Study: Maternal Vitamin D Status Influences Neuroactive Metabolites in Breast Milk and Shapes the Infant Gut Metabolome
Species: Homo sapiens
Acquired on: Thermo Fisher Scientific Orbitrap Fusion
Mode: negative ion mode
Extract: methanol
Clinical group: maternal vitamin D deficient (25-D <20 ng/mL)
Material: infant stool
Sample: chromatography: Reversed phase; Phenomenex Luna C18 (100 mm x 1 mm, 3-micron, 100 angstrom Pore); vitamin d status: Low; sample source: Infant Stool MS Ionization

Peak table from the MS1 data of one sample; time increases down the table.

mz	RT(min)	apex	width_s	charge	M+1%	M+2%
503.2682	18.02	3.2e4	12	-	-	-
362.9823	18.08	2.1e4	9	-	-	-
627.3744	18.10	1.7e4	9	-	-	-
117.9286	18.11	3.6e4	13	-	-	-
144.0666	18.11	6.5e4	24	-	-	-
117.0192	18.11	5.8e4	6	-	-	-
362.9825	18.11	2.4e4	17	-	-	-
444.3329	18.14	1.3e5	8	1	26	3
383.9818	18.14	2.5e4	8	-	-	-
362.9560	18.14	2.2e4	12	-	-	-
255.2330	18.14	2.2e4	8	1	20	-
117.0192	18.15	5.1e4	3	-	-	-
239.0597	18.15	3.2e4	22	-	-	-
146.9233	18.15	1.8e4	9	-	-	-
112.9855	18.17	7.8e4	9	-	-	-
174.9561	18.17	6.6e4	5	-	-	-
498.3517	18.17	4.5e4	18	-	-	-
373.9529	18.17	2.5e4	7	-	-	-
144.0666	18.19	6.4e4	4	-	-	-
595.3847	18.19	2.0e4	9	1	40	-
261.8510	18.21	1.9e4	224	-	-	-
180.8400	18.21	1.8e4	107	-	-	-
146.9386	18.22	4.5e4	16	-	-	-
117.9286	18.22	4.0e4	6	-	-	-
362.9838	18.23	2.5e4	3	-	-	-
279.1601	18.23	1.8e4	7	-	-	-
112.9855	18.24	8.2e4	4	-	-	-
145.0506	18.24	3.9e4	20	-	-	-
280.9829	18.24	2.6e4	939	-	-	-
144.0666	18.25	6.4e4	6	-	-	-
145.9307	18.26	8.2e4	13	-	-	-
112.9855	18.27	8.6e4	2	-	-	-
117.0192	18.27	5.2e4	2	-	-	-
129.0557	18.28	8.5e4	40	-	-	-
259.1915	18.29	5.2e4	9	1	17	-
145.9307	18.31	7.8e4	15	-	-	-
240.0666	18.31	2.5e4	8	-	-	-
514.2845	18.31	2.2e4	11	1	28	-
146.9233	18.31	2.1e4	12	-	-	-
117.0192	18.33	5.7e4	7	-	-	-
117.9286	18.36	4.6e4	8	-	-	-
112.9855	18.37	8.7e4	8	-	-	-
368.1896	18.38	1.0e5	9	1	20	5
332.2521	18.38	2.6e4	8	-	-	-
296.1191	18.38	2.1e4	69	-	-	-
144.0666	18.39	6.7e4	5	-	-	-
323.2224	18.39	2.8e4	9	1	23	-
307.8558	18.40	3.2e4	218	-	-	-
362.9826	18.40	2.4e4	24	-	-	-
239.9030	18.40	1.9e4	124	-	-	-
145.0506	18.41	4.0e4	6	-	-	-
352.8532	18.41	3.9e4	82	-	-	-
225.8973	18.41	2.9e4	85	-	-	-
470.3487	18.43	3.6e4	8	1	27	-
607.3484	18.43	3.3e4	10	-	-	-
362.9555	18.43	2.4e4	16	-	-	-
309.8562	18.43	1.7e4	112	-	-	-
144.9918	18.47	2.3e4	193	-	-	-
112.9855	18.47	8.9e4	6	-	-	-
174.9561	18.47	7.6e4	33	-	-	-
362.9580	18.47	2.3e4	3	-	-	-
117.9286	18.48	4.4e4	7	-	-	-
362.9560	18.48	2.4e4	13	-	-	-
344.9786	18.50	6.8e4	1372	-	-	-
144.0666	18.50	6.4e4	7	-	-	-
145.0505	18.50	4.2e4	2	-	-	-
481.3170	18.51	1.9e4	10	1	34	-
429.1950	18.52	3.6e4	15	-	-	-
145.0506	18.53	3.9e4	6	-	-	-
444.1777	18.54	2.5e4	14	-	-	-
115.0400	18.57	1.7e4	129	-	-	-
443.1743	18.58	1.1e5	14	-	-	-
117.0192	18.61	5.7e4	14	1	5	-
187.1339	18.61	2.7e4	9	-	-	-
129.0557	18.65	9.1e4	26	-	-	-
144.0666	18.65	6.6e4	15	-	-	-
520.3644	18.66	3.2e4	10	1	33	-
117.9286	18.66	4.6e4	2	1	11	-
362.9558	18.66	2.5e4	18	-	-	-
146.9233	18.66	2.2e4	20	-	-	-
313.2383	18.67	7.2e4	11	1	24	-
112.9855	18.68	8.6e4	12	-	-	-
145.9307	18.68	7.8e4	17	-	-	-
375.2384	18.68	4.5e4	9	-	-	-
145.0506	18.68	3.9e4	5	-	-	-
609.3639	18.68	2.7e4	8	1	37	-
117.0192	18.69	6.1e4	4	-	-	-
611.3796	18.71	9.0e4	10	1	40	8
146.9386	18.71	5.3e4	40	-	-	-
362.9825	18.71	2.7e4	8	-	-	-
329.2330	18.71	1.9e4	9	-	-	-
202.0715	18.73	2.0e4	7	-	-	-
145.0506	18.74	4.5e4	6	-	-	-
117.9286	18.77	4.5e4	4	-	-	-
242.1479	18.78	2.0e4	14	-	-	-
309.1706	18.79	5.4e4	10	1	28	-
362.9828	18.80	2.3e4	5	-	-	-
257.1759	18.81	2.1e4	13	-	-	-
145.0506	18.82	3.8e4	3	-	-	-
146.9233	18.82	2.0e4	5	-	-	-
465.3221	18.83	5.6e4	9	1	34	6
362.9557	18.84	2.6e4	12	-	-	-
174.9561	18.90	7.1e4	11	-	-	-
362.9827	18.90	2.5e4	8	-	-	-
554.3481	18.92	4.8e4	8	1	38	12
318.9685	18.93	1.7e4	38	-	-	-
117.9286	18.93	4.3e4	8	-	-	-
520.3855	18.93	1.7e4	8	-	-	-
145.0506	18.96	4.1e4	11	-	-	-
362.9562	18.96	2.3e4	10	-	-	-
146.9233	18.96	2.0e4	3	-	-	-
145.9307	18.97	7.4e4	13	-	-	-
174.9561	18.97	7.3e4	23	-	-	-
112.9856	18.98	8.2e4	3	-	-	-
446.1934	18.99	5.9e4	14	-	-	-
115.9206	18.99	3.0e4	66	-	-	-
279.6141	19.01	7.1e4	241	2	34	-
146.9233	19.01	2.0e4	3	-	-	-
144.0666	19.02	6.0e4	4	-	-	-
112.9855	19.02	9.0e4	4	-	-	-
293.1047	19.03	1.7e4	20	-	-	-
129.0557	19.06	7.6e4	55	-	-	-
145.0506	19.06	4.2e4	6	-	-	-
169.9927	19.06	3.0e4	598	-	-	-
362.9563	19.07	2.5e4	11	-	-	-
473.2754	19.07	1.7e4	13	1	33	-
415.3175	19.08	2.5e4	8	-	-	-
117.0192	19.09	5.4e4	2	-	-	-
117.9286	19.11	4.1e4	6	-	-	-
207.1390	19.11	9.8e4	15	-	-	-
538.3468	19.12	8.5e4	10	1	19	5
117.0192	19.12	4.8e4	3	-	-	-
362.9830	19.12	2.4e4	9	-	-	-
435.2751	19.12	1.7e4	9	-	-	-
112.9855	19.13	8.6e4	4	-	-	-
295.1113	19.13	4.6e4	187	-	-	-
215.1652	19.14	7.3e4	8	-	-	-
131.0713	19.16	2.9e4	207	-	-	-
362.9557	19.16	2.4e4	11	-	-	-
310.1740	19.17	2.2e4	9	-	-	-
117.0192	19.19	5.4e4	3	-	-	-
309.1706	19.21	1.1e5	10	-	-	-
112.9854	19.23	8.0e4	2	-	-	-
178.8404	19.25	2.4e4	81	-	-	-
362.9833	19.25	2.4e4	7	-	-	-
176.8433	19.26	3.4e4	101	-	-	-
145.9307	19.27	7.0e4	25	-	-	-
472.3643	19.27	3.4e4	9	1	28	-
144.0666	19.27	6.6e4	13	-	-	-
178.8430	19.28	3.1e4	314	-	-	-
117.9286	19.29	4.6e4	17	-	-	-
112.9855	19.30	9.3e4	16	-	-	-
117.0192	19.30	5.6e4	9	-	-	-
115.9206	19.31	3.2e4	25	-	-	-
487.2370	19.32	1.2e5	13	1	26	-
362.9552	19.32	2.6e4	10	-	-	-
362.9828	19.37	2.6e4	9	-	-	-
144.0666	19.37	6.2e4	11	-	-	-
514.2844	19.37	4.0e4	12	1	32	-
145.0506	19.41	3.7e4	17	-	-	-
117.0192	19.42	5.3e4	4	-	-	-
112.9855	19.43	9.4e4	6	-	-	-
145.0506	19.43	3.8e4	4	-	-	-
174.9561	19.44	7.5e4	33	-	-	-
410.2214	19.44	7.3e4	9	1	23	29
146.9233	19.44	2.4e4	16	-	-	-
117.9286	19.45	4.9e4	6	-	-	-
492.1807	19.45	4.6e4	10	1	24	-
437.2404	19.45	1.9e4	8	-	-	-
192.9288	19.45	3.8e4	92	-	-	-
112.9855	19.49	9.5e4	5	-	-	-
547.2948	19.52	3.6e4	15	1	32	-
145.0506	19.53	3.8e4	5	-	-	-
117.0192	19.53	5.4e4	9	-	-	-
287.2227	19.56	6.7e4	8	1	16	-
117.9286	19.57	4.2e4	5	-	-	-
146.9233	19.57	1.9e4	2	-	-	-
431.1838	19.58	4.4e4	9	1	28	-
112.9855	19.59	9.2e4	3	-	-	-
362.9828	19.59	2.5e4	8	-	-	-
144.0666	19.59	5.8e4	6	-	-	-
146.9233	19.60	2.2e4	2	-	-	-
238.0721	19.61	1.7e4	7	-	-	-
145.0506	19.63	3.7e4	4	-	-	-
362.9556	19.63	2.5e4	18	-	-	-
112.9855	19.64	9.0e4	6	-	-	-
117.9286	19.64	4.3e4	4	-	-	-
239.1289	19.64	2.8e4	12	-	-	-
446.1934	19.65	3.0e4	15	-	-	-
144.0665	19.68	6.1e4	2	-	-	-
445.1900	19.68	1.2e5	15	-	-	-
146.9233	19.71	2.2e4	8	-	-	-
112.9855	19.71	8.7e4	5	-	-	-
117.0192	19.71	5.9e4	8	-	-	-
117.9286	19.71	4.3e4	3	-	-	-
145.0506	19.72	3.9e4	8	-	-	-
202.0714	19.73	1.7e4	6	-	-	-
115.9206	19.74	3.3e4	19	-	-	-
176.8433	19.74	2.8e4	23	-	-	-
362.9828	19.75	2.9e4	9	-	-	-
